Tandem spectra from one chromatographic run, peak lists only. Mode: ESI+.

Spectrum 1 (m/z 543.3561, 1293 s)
Peak m/z	relative abundance
543.357	1000
209.121	13
237.228	11
135.119	9

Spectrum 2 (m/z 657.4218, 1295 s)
Peak m/z	relative abundance
657.427	1000
133.088	151
177.114	105
459.284	70
117.092	50

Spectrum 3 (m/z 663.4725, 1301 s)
Peak m/z	relative abundance
663.471	1000
661.459	117

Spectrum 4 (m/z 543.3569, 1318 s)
Peak m/z	relative abundance
543.356	1000
117.094	6

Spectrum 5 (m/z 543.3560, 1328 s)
Peak m/z	relative abundance
543.356	1000
175.136	21

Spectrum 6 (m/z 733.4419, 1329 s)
Peak m/z	relative abundance
733.441	1000
184.076	81
731.490	39

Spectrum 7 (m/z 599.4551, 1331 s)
Peak m/z	relative abundance
599.455	1000
117.092	14
289.187	12

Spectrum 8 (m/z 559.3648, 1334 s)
Peak m/z	relative abundance
559.369	1000
207.103	109
269.105	75
267.126	46
461.299	40
178.090	36

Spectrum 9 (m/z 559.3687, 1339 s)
Peak m/z	relative abundance
559.367	1000
207.105	132
269.102	64
208.108	39
557.356	30
117.092	29
267.124	29
333.204	25

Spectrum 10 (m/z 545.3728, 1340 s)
Peak m/z	relative abundance
545.372	1000
543.363	96
543.323	73
191.105	54
253.109	32
209.121	31

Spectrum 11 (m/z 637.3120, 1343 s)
Peak m/z	relative abundance
581.249	1000
637.312	783
582.252	308
525.186	129
393.091	55
583.255	40
526.189	30

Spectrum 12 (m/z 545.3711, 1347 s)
Peak m/z	relative abundance
545.372	1000
191.106	30
543.361	28
253.111	16

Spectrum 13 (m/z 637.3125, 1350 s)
Peak m/z	relative abundance
581.249	1000
637.312	812
582.253	292
525.186	136
393.092	48
583.254	38
526.191	34

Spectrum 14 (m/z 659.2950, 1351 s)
Peak m/z	relative abundance
659.294	1000
657.466	11

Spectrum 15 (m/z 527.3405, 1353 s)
Peak m/z	relative abundance
193.123	1000
237.114	447
194.126	100
235.098	54
238.115	50
483.348	37

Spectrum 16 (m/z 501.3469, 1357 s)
Peak m/z	relative abundance
501.346	1000
499.362	43
117.094	21

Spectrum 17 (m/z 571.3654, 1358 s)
Peak m/z	relative abundance
571.366	1000
569.347	69
569.273	16
124.085	15

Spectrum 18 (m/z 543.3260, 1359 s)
Peak m/z	relative abundance
191.107	1000
253.108	571
209.119	208
192.111	116
254.113	97
210.118	56
117.092	32

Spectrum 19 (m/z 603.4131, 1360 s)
Peak m/z	relative abundance
603.414	1000
601.446	46
601.387	32
341.216	22

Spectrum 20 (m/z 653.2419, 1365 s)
Peak m/z	relative abundance
591.268	1000
593.221	493
592.273	282
653.243	178
594.226	163
624.251	94
607.269	74
565.234	56
575.232	49
595.233	48
609.251	40
621.214	39

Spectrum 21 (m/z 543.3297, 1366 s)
Peak m/z	relative abundance
191.107	1000
253.108	586
209.117	153
192.111	116
254.111	107
210.120	30
541.372	25

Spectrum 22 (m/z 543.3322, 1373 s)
Peak m/z	relative abundance
191.107	1000
253.108	614
209.117	124
192.111	90
254.112	66

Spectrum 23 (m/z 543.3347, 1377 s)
Peak m/z	relative abundance
191.107	1000
253.108	570
192.111	117
209.118	109
254.112	82
543.335	35

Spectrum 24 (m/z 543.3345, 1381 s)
Peak m/z	relative abundance
191.107	1000
253.108	548
192.110	108
209.118	83
254.111	65

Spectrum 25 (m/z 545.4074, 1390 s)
Peak m/z	relative abundance
545.407	1000
191.107	132
253.107	90
192.110	34
254.112	31
543.344	12
209.118	10

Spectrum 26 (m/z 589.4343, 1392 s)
Peak m/z	relative abundance
589.435	1000
587.457	45

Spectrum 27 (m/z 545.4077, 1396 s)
Peak m/z	relative abundance
545.403	1000
191.107	53
543.361	17
209.117	15
254.116	15

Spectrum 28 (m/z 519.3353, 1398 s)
Peak m/z	relative abundance
191.107	1000
253.108	403
519.333	232
517.378	162
192.111	118
209.121	84
254.108	56
517.310	38

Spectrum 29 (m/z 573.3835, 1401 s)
Peak m/z	relative abundance
573.383	1000
571.361	55

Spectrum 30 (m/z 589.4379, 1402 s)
Peak m/z	relative abundance
589.436	1000
587.471	22

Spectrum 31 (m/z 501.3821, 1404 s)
Peak m/z	relative abundance
501.383	1000
117.092	31
175.133	25

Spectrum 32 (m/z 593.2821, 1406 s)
Peak m/z	relative abundance
593.282	1000
591.267	115
591.379	19
591.427	17
533.259	12
459.223	7
534.255	6

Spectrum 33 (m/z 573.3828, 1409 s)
Peak m/z	relative abundance
573.383	1000
571.362	33
281.138	23

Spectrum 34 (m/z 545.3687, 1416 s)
Peak m/z	relative abundance
545.373	1000
191.107	102
253.110	67
209.119	31
543.360	17

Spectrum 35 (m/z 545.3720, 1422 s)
Peak m/z	relative abundance
545.371	1000
191.107	160
253.107	66
543.372	15

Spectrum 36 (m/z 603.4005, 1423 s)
Peak m/z	relative abundance
603.413	1000
603.719	33
602.708	32

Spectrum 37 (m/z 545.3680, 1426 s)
Peak m/z	relative abundance
545.372	1000
191.106	130
253.110	56
543.373	23
192.112	15

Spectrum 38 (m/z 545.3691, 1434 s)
Peak m/z	relative abundance
545.372	1000
191.105	28
543.354	20
253.103	15
209.119	14

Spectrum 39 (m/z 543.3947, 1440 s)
Peak m/z	relative abundance
543.393	1000
253.109	28
209.117	23
279.123	15
541.370	14

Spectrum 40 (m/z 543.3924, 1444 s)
Peak m/z	relative abundance
543.392	1000
253.108	48
117.091	23
209.114	19
541.388	17

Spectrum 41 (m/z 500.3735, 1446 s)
Peak m/z	relative abundance
500.370	1000
117.093	117

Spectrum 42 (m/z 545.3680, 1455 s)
Peak m/z	relative abundance
545.373	1000
543.385	18

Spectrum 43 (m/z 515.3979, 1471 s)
Peak m/z	relative abundance
515.397	1000
447.296	69
513.417	56

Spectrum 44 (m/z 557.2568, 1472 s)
Peak m/z	relative abundance
557.257	1000
557.394	83

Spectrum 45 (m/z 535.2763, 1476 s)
Peak m/z	relative abundance
535.275	1000
533.339	64
461.240	23
462.236	18

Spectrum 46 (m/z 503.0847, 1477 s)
Peak m/z	relative abundance
172.118	1000
501.379	552
116.054	424
173.123	140
501.307	72
174.113	54
117.057	49

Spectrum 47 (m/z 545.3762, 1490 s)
Peak m/z	relative abundance
545.373	1000

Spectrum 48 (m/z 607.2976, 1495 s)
Peak m/z	relative abundance
607.297	1000
605.416	67
547.275	28

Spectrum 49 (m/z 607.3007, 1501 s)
Peak m/z	relative abundance
607.299	1000
605.409	90

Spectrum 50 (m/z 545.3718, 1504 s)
Peak m/z	relative abundance
545.372	1000
543.389	13

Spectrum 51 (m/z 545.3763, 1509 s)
Peak m/z	relative abundance
545.372	1000

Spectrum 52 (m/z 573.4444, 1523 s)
Peak m/z	relative abundance
573.439	1000
505.340	22

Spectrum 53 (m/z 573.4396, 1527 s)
Peak m/z	relative abundance
573.440	1000
505.341	24

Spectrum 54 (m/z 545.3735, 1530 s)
Peak m/z	relative abundance
545.373	1000
543.420	17

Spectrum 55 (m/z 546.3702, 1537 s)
Peak m/z	relative abundance
545.371	1000
546.376	278

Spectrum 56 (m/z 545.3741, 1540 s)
Peak m/z	relative abundance
545.371	1000
543.357	21

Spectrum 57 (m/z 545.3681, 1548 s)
Peak m/z	relative abundance
545.373	1000
543.432	17

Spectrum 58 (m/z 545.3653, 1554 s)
Peak m/z	relative abundance
545.371	1000
543.357	15

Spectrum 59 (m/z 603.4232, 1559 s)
Peak m/z	relative abundance
603.414	1000

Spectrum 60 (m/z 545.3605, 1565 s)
Peak m/z	relative abundance
543.358	1000

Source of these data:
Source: Desmonostoc sp.
MS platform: impact
Run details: fraction: BA7; strain: Cc2 (strain 142)
Title: Fractionation of strain 142 and 5
